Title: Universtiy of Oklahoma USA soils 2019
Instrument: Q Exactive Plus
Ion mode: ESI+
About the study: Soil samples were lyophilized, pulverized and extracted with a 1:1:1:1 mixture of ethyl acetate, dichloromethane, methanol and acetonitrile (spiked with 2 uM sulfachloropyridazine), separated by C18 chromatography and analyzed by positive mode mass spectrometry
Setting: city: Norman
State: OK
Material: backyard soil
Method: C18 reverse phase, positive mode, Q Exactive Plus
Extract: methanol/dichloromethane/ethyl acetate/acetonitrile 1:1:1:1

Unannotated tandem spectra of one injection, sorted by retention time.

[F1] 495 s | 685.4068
- 53.0525  2
- 128.0147  2
- 131.0855  2
- 155.1989  2
- 275.1529  2
- 337.1772  11
- 344.1465  2
- 353.2084  9
- 371.2187  19
- 398.9825  2
- 527.7352  2
- 685.4048  100

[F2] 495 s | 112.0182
- 62.0436  2
- 70.0656  4
- 79.9971  3
- 88.0052  5
- 89.0024  100
- 97.0098  4
- 98.0076  75
- 100.0118  6
- 101.0114  3
- 112.0182  28

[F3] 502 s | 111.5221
- 70.0658  9
- 78.9992  3
- 88.0046  100
- 89.0023  45
- 97.0098  56
- 98.0074  27
- 100.0144  6

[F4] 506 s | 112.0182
- 59.9312  2
- 70.0660  2
- 89.0023  100
- 98.0076  57
- 100.0142  2
- 101.0117  4
- 112.0181  34

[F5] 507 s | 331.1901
- 93.0702  10
- 95.0859  10
- 107.0856  12
- 109.0652  7
- 109.1012  10
- 131.0853  11
- 133.1010  11
- 145.0645  9
- 147.0802  9
- 149.0960  10
- 157.1013  8
- 159.0806  10
- 161.0598  7
- 163.0751  20
- 165.0909  22
- 173.0957  9
- 187.0747  8
- 191.1078  7
- 197.1321  10
- 201.1289  6
- 203.1066  100
- 215.1062  20
- 225.1275  21
- 229.1209  11
- 253.1946  7
- 267.1741  35
- 285.1846  73
- 313.1792  31

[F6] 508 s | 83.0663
- 56.0502  100
- 58.0342  23
- 71.2658  89

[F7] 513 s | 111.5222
- 57.9356  3
- 70.0293  2
- 70.0405  2
- 70.0657  14
- 78.9995  5
- 88.0047  100
- 89.0023  39
- 97.0099  60
- 98.0075  27
- 100.0139  8
- 106.0150  2

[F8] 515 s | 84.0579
- 52.0644  3
- 56.0502  55
- 57.0535  9
- 60.9653  3
- 70.8988  3
- 72.0855  6
- 84.0560  100

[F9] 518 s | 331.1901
- 59.0498  12
- 81.0704  12
- 91.0547  8
- 93.0706  15
- 95.0860  11
- 105.0701  7
- 107.0855  11
- 109.0653  7
- 109.1010  9
- 131.0855  12
- 133.1011  11
- 143.0852  8
- 155.0856  7
- 159.1161  9
- 161.0596  20
- 163.0751  22
- 165.0908  39
- 187.0756  9
- 191.1066  10
- 197.1321  10
- 201.1277  9
- 203.1065  100
- 215.1064  11
- 225.1269  21
- 239.1793  12
- 267.1744  43
- 285.1847  81
- 313.1810  36

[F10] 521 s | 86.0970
- 58.0659  9
- 69.0342  5
- 69.0705  19
- 69.9049  35
- 86.0969  100

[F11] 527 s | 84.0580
- 56.0502  35
- 57.0536  18
- 71.9031  3
- 84.0561  100

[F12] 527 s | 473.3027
- 81.0705  4
- 93.0704  14
- 95.0862  3
- 321.1820  100
- 323.1976  29
- 339.1925  63
- 341.2056  25
- 362.2083  12
- 473.3022  64

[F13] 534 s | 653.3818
- 95.0857  2
- 173.1323  3
- 337.1770  100
- 339.1918  24
- 353.1725  2
- 355.1871  14
- 653.3796  16

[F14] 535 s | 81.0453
- 53.0394  5
- 54.0346  100
- 79.0549  42
- 81.0453  81

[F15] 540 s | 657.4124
- 69.0658  2
- 85.1137  2
- 155.0853  2
- 211.1471  2
- 253.3173  2
- 330.1659  2
- 337.1740  2
- 339.1924  18
- 341.2050  8
- 343.2238  3
- 355.1859  11
- 357.2024  38
- 359.2165  6
- 581.8978  2
- 657.4086  100

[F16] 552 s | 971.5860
- 119.0859  2
- 203.1427  6
- 219.1742  30
- 301.1766  18
- 357.2017  5
- 369.2034  20
- 371.2189  3
- 413.2274  6
- 429.2247  2
- 443.2385  2
- 459.2344  6
- 635.3501  2
- 653.3896  2
- 657.4065  2
- 677.3778  10
- 694.3674  5
- 703.4141  5
- 733.4296  9
- 734.4349  9
- 766.4345  4
- 881.5095  2
- 895.5442  2
- 897.5079  6
- 915.5165  3
- 923.5621  5
- 927.5946  3
- 938.5858  65
- 971.5837  100

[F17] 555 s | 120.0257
- 92.0495  23
- 93.0451  33
- 102.0917  100
- 103.0546  34

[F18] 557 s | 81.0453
- 53.9982  3
- 54.0346  100
- 79.0546  7
- 81.0452  63

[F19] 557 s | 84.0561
- 56.0502  60
- 57.0474  13
- 57.0536  100
- 71.8884  2
- 84.0562  80

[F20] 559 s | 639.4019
- 67.0548  3
- 69.0704  2
- 81.0703  3
- 91.0549  2
- 93.0704  7
- 95.0860  3
- 105.0699  3
- 107.0860  3
- 109.1012  2
- 119.0855  3
- 131.0854  3
- 133.1014  2
- 149.0960  2
- 159.1167  2
- 173.1327  4
- 199.1486  3
- 321.1815  34
- 323.1971  44
- 325.2144  9
- 337.1769  24
- 339.1923  100
- 341.2076  59
- 362.2092  3
- 364.2215  6
- 380.2160  3
- 382.2345  3
- 639.4002  67

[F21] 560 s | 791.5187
- 81.0705  3
- 105.0703  3
- 107.0857  2
- 173.1326  2
- 321.1816  29
- 337.1766  19
- 339.1926  46
- 355.1876  43
- 378.2034  3
- 380.2180  4
- 457.3111  4
- 459.3239  9
- 473.3016  10
- 475.3186  100
- 477.3222  3
- 491.3127  9
- 493.3256  9
- 720.6346  2
- 791.5159  31

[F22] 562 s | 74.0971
- 56.0502  25
- 57.0341  2
- 57.0706  3
- 74.0970  100

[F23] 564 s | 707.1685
- 69.8989  13
- 91.0580  2
- 93.0548  1
- 120.8550  1
- 171.0685  2
- 192.2078  2
- 463.7863  2
- 540.0458  1
- 566.2166  2
- 707.1674  100

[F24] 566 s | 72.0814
- 54.0346  3
- 55.0186  3
- 55.0550  31
- 56.0503  1
- 57.0580  10
- 60.9401  1
- 68.9582  1
- 72.0813  100

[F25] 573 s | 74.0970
- 56.0502  33
- 57.0342  2
- 57.0706  3
- 74.0969  100

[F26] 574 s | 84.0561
- 56.0502  48
- 57.0535  100
- 84.0562  47

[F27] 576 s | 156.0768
- 58.0659  15
- 59.0612  4
- 69.0453  36
- 70.0656  3
- 72.0813  4
- 85.0765  3
- 97.0763  4
- 98.0479  22
- 103.0038  3
- 110.0715  100
- 110.0962  3
- 114.0663  6
- 139.0739  13
- 156.0805  66

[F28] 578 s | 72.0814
- 53.0393  2
- 54.0345  2
- 55.0185  3
- 55.0549  31
- 56.0502  3
- 57.0580  12
- 72.0813  100

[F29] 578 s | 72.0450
- 53.0394  3
- 54.0345  8
- 55.0185  12
- 55.0549  100
- 56.0502  8
- 57.0580  36
- 72.0449  69

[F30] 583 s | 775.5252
- 133.1011  3
- 323.1967  14
- 457.3068  6
- 459.3230  100
- 475.3197  27
- 775.5151  9

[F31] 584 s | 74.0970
- 56.0502  50
- 57.0342  2
- 57.0705  2
- 74.0969  100

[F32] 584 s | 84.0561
- 56.0502  45
- 57.0535  100
- 84.0562  45

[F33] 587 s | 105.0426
- 55.0187  19
- 64.0188  100
- 78.0632  8
- 95.0495  9
- 105.0449  90

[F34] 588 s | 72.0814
- 53.0393  1
- 54.0346  2
- 55.0186  3
- 55.0550  27
- 56.0502  2
- 57.0580  11
- 70.0657  1
- 72.0813  100

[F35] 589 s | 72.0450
- 53.0393  5
- 54.0346  7
- 55.0186  14
- 55.0550  100
- 56.0502  9
- 57.0580  36
- 70.0657  4
- 72.0450  67

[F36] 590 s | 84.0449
- 56.0502  53
- 57.0536  100
- 67.0296  2
- 84.0449  63

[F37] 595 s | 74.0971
- 56.0502  61
- 57.0342  4
- 57.0705  2
- 74.0970  100

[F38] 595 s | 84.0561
- 56.0502  49
- 57.0535  100
- 67.0297  2
- 67.0549  3
- 84.0563  54

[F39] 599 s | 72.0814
- 53.0394  1
- 54.0346  1
- 55.0186  3
- 55.0550  26
- 56.0502  2
- 57.0580  11
- 70.0657  1
- 72.0813  100

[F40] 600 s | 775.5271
- 70.9699  4
- 81.0704  3
- 131.0860  3
- 275.1279  4
- 321.1819  77
- 323.1990  3
- 339.1924  100
- 362.2081  8
- 380.2151  2
- 457.3081  7
- 459.3237  26
- 475.3177  92
- 775.5249  23

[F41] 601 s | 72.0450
- 53.0393  4
- 54.0345  5
- 55.0186  11
- 55.0550  100
- 56.0502  8
- 57.0580  40
- 69.9315  6
- 70.0656  3
- 72.0450  63

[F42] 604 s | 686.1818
- 71.9589  3
- 73.0474  32
- 91.0578  68
- 107.0769  2
- 114.0735  22
- 118.9647  2
- 167.0550  4
- 223.0638  38
- 225.0427  100
- 227.0213  18
- 229.0010  3
- 232.0667  3
- 266.9991  14
- 268.9780  18
- 281.0505  13
- 283.0302  25
- 285.0087  35
- 297.0821  14
- 299.0611  79
- 303.7899  2
- 322.0802  3
- 342.9988  4
- 355.0700  72
- 359.0301  10
- 371.1006  25
- 373.0834  4
- 429.0873  16
- 541.3656  2

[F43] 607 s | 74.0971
- 56.0502  63
- 57.0341  4
- 57.0705  2
- 74.0969  100

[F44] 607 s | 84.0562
- 56.0502  55
- 57.0535  100
- 67.0296  4
- 67.0548  3
- 84.0562  62

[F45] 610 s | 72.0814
- 53.0393  1
- 54.0347  2
- 55.0185  4
- 55.0549  25
- 56.0502  2
- 57.0580  11
- 70.0657  1
- 72.0813  100

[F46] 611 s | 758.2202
- 73.0474  43
- 77.9004  2
- 91.0578  84
- 114.0735  27
- 149.0448  28
- 167.0551  42
- 190.0708  8
- 221.0836  8
- 225.0430  34
- 227.0220  3
- 239.0951  23
- 266.9983  12
- 268.9780  7
- 281.0497  16
- 283.0312  18
- 285.0090  11
- 295.1007  2
- 295.2377  2
- 299.0609  100
- 322.0788  3
- 342.9970  7
- 344.9749  19
- 355.0689  16
- 359.0280  28
- 382.0438  3
- 415.0363  13
- 429.0882  26
- 503.1087  20

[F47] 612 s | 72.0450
- 53.0394  3
- 54.0345  5
- 55.0186  17
- 55.0550  100
- 56.0502  8
- 57.0580  36
- 70.0657  4
- 72.0449  52

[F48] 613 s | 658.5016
- 106.9520  1
- 111.0786  1
- 227.0901  2
- 254.9401  1
- 294.0077  1
- 297.2050  2
- 322.1255  5
- 392.9598  1
- 434.2497  14
- 546.3751  15
- 658.5001  100

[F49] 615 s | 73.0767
- 55.0551  1
- 56.0502  56
- 71.2387  2
- 73.0766  100

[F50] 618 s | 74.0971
- 56.0502  66
- 57.0343  4
- 57.0706  2
- 74.0970  100

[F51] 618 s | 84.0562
- 56.0502  54
- 57.0536  100
- 67.0298  3
- 67.0547  5
- 69.0579  2
- 84.0563  80
